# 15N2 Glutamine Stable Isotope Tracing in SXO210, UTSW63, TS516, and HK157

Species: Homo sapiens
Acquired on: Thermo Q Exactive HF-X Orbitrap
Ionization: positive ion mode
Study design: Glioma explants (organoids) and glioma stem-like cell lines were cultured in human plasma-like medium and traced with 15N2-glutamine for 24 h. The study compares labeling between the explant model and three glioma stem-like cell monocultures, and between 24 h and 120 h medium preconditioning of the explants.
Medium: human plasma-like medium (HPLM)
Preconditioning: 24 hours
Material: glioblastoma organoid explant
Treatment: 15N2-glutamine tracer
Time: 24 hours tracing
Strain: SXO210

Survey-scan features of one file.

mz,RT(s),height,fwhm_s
535.399,68,5.4e5,8
420.330,68,5.1e5,3
397.199,68,5.1e5,6
135.116,68,5.1e5,11
468.388,68,4.9e5,12
636.429,68,4.8e5,14
512.414,68,4.7e5,9
570.456,68,4.6e5,11
343.187,68,4.6e5,6
723.508,68,4.4e5,14
214.090,68,4.4e5,5
266.231,68,4.3e5,6
526.430,68,4.1e5,8
265.103,68,4.1e5,7
854.580,68,3.9e5,5
904.691,68,3.6e5,7
538.536,68,3.3e5,6
424.362,68,3.1e5,9
546.362,68,2.8e5,8
263.148,69,8.6e5,8
256.262,69,8.3e5,10
429.189,69,7.6e5,17
271.153,69,7.6e5,7
816.639,69,7.3e5,10
601.437,69,7.0e5,9
297.132,69,6.7e5,16
260.148,69,6.6e5,17
261.132,69,6.4e5,8
296.257,69,5.2e5,9
220.205,69,5.0e5,10
556.440,69,5.0e5,15
250.177,69,4.9e5,15
295.117,69,4.8e5,5
140.010,69,4.7e5,9
461.362,69,4.7e5,7
482.404,69,4.6e5,9
267.158,69,3.8e5,10
600.466,69,3.5e5,8
191.179,69,3.4e5,8
139.075,69,2.6e5,15
790.513,69,2.5e5,12
73.065,70,8.5e5,10
681.493,70,8.5e5,8
816.588,70,7.7e5,10
643.378,70,7.2e5,10
153.090,70,6.7e5,9
623.450,70,6.4e5,10
579.424,70,6.4e5,14
440.357,70,6.1e5,15
434.778,70,5.6e5,11
175.147,70,5.5e5,12
316.320,70,5.5e5,23
464.226,70,5.4e5,9
256.299,70,5.2e5,12
121.101,70,4.8e5,23
645.463,70,4.0e5,7
830.566,70,3.6e5,7
136.021,70,3.0e5,28
483.876,70,2.7e5,6
637.466,72,8.5e5,12
767.538,72,7.7e5,14
799.542,72,7.3e5,17
804.551,72,7.2e5,12
505.388,72,7.2e5,9
773.622,72,6.5e5,18
214.179,72,4.9e5,12
414.214,72,4.7e5,9
704.006,72,4.5e5,10
208.132,72,3.8e5,6
114.066,72,3.6e5,20
760.188,72,3.3e5,19
322.193,72,3.1e5,15
95.049,72,2.8e5,11
790.573,73,8.7e5,11
229.140,73,8.3e5,11
772.524,73,7.1e5,11
316.211,73,6.9e5,14
192.137,73,6.6e5,10
243.684,73,6.5e5,7
729.560,73,6.2e5,6
280.262,73,5.8e5,11
203.146,73,5.2e5,14
742.573,73,5.1e5,14
447.200,73,4.8e5,10
384.382,73,4.7e5,17
233.174,73,4.6e5,10
237.184,73,4.5e5,11
87.398,73,4.4e5,10
796.522,73,3.7e5,22
502.335,73,3.5e5,12
84.284,73,3.3e5,19
833.586,74,7.5e5,12
765.522,74,5.4e5,9
212.164,74,5.1e5,24
760.976,74,4.7e5,9
416.299,74,4.7e5,17
721.591,74,3.9e5,9
454.460,74,3.5e5,15
578.372,74,3.3e5,15
743.540,74,2.4e5,6
719.576,75,8.5e5,12
224.185,75,7.5e5,11
370.367,75,5.3e5,16
770.507,75,4.9e5,10
731.574,75,4.1e5,12
760.199,75,3.9e5,11
109.076,75,3.5e5,10
824.555,75,3.4e5,6
448.231,75,3.3e5,14
398.398,76,8.6e5,16
796.582,76,7.9e5,20
611.538,76,7.8e5,18
426.429,76,6.9e5,9
374.361,76,6.5e5,12
251.184,76,6.0e5,11
838.534,76,5.8e5,14
716.556,76,5.7e5,14
242.174,76,5.3e5,18
528.408,76,4.9e5,26
190.143,76,4.7e5,16
412.413,76,4.2e5,9
446.294,76,4.2e5,11
190.146,76,3.8e5,11
484.281,76,3.3e5,22
81.617,76,3.0e5,17
806.602,76,3.0e5,16
183.101,76,2.5e5,6
764.520,77,8.2e5,11
726.542,77,7.7e5,11
288.288,77,6.5e5,16
742.535,77,5.2e5,10
402.268,77,4.1e5,7
370.403,77,3.5e5,12
300.468,77,3.1e5,25
87.622,77,2.8e5,11
704.520,78,8.1e5,10
609.521,78,6.7e5,9
720.588,78,6.1e5,12
749.587,78,6.1e5,14
760.635,78,5.7e5,22
429.087,78,4.1e5,7
764.556,78,3.5e5,10
489.313,78,3.4e5,20
288.180,78,3.1e5,10
346.330,80,5.6e5,19
740.521,80,5.2e5,16
392.291,80,5.2e5,11
179.127,80,4.4e5,9
824.649,80,4.1e5,11
431.205,80,3.7e5,20
674.481,80,3.7e5,26
467.299,80,3.2e5,14
336.200,80,2.6e5,14
158.096,80,2.4e5,12
263.081,80,2.4e5,14
740.461,80,2.1e5,18
352.304,80,1.8e5,7
314.341,81,6.0e5,15
346.221,81,5.5e5,17
379.248,81,5.0e5,6
155.106,81,3.6e5,26
511.326,81,2.4e5,11
344.315,81,2.3e5,6
344.351,81,2.2e5,10
401.261,82,3.9e5,11
483.366,82,3.3e5,28
660.466,82,3.2e5,24
125.096,82,1.8e5,7
362.758,83,6.9e5,16
193.143,83,6.3e5,8
811.666,83,5.8e5,16
225.159,83,4.5e5,11
782.602,83,4.1e5,19
787.666,83,3.8e5,16
396.331,83,3.4e5,20
653.412,83,3.0e5,16
357.234,83,2.0e5,7
312.325,83,1.6e5,9
186.123,83,1.6e5,6
299.161,84,7.8e5,12
328.320,84,6.3e5,17
215.125,84,4.8e5,11
484.383,84,3.8e5,27
971.671,84,3.5e5,11
325.247,84,3.1e5,15
505.388,84,3.0e5,8
785.650,84,3.0e5,33
318.299,84,2.8e5,15
503.304,84,2.6e5,14
660.486,84,2.4e5,27
156.138,85,7.7e5,9
370.330,85,6.2e5,19
696.435,85,3.8e5,19
379.237,85,3.1e5,11
210.169,85,2.8e5,10
208.169,85,2.5e5,9
272.184,85,2.4e5,9
489.359,86,3.0e5,6
249.205,86,2.9e5,11
286.309,86,2.6e5,7
